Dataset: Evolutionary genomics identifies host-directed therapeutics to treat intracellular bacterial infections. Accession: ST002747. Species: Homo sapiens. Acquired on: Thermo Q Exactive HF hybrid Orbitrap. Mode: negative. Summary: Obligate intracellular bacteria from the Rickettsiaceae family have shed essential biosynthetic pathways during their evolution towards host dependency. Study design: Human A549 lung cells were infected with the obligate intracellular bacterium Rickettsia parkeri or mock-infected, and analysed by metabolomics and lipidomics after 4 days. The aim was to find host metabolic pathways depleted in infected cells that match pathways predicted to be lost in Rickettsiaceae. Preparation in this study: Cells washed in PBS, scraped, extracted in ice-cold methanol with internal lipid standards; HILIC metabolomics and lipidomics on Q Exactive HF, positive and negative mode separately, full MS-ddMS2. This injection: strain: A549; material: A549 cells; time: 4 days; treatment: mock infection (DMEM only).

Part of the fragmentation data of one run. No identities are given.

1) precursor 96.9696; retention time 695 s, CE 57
large [20-100%]	78.9590
small [0-20%]	96.9696

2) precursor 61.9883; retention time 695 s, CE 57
large [20-100%]	61.9883

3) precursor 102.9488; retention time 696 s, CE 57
large [20-100%]	66.0692 87.9255

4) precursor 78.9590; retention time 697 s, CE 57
large [20-100%]	78.9591
small [0-20%]	65.0945

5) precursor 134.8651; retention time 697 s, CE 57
large [20-100%]	134.8653
small [0-20%]	80.2875 81.6794 85.5597 85.8476 115.1535 128.0437

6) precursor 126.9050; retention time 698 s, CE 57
large [20-100%]	126.9050
small [0-20%]	89.0615

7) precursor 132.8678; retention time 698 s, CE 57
large [20-100%]	132.8678
small [0-20%]	71.0142 83.9924 115.0038

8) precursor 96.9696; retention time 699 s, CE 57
large [20-100%]	78.9591
small [0-20%]	96.9696

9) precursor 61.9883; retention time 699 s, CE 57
large [20-100%]	61.9883

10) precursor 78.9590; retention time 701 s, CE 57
large [20-100%]	78.9591
small [0-20%]	54.1043

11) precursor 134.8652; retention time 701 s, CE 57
large [20-100%]	134.8653
small [0-20%]	50.9181 66.7630 69.7997 77.2115 78.5852 83.9896 84.1756 112.5688

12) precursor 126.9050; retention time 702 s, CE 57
large [20-100%]	126.9049
small [0-20%]	126.8737 126.8825 126.9318
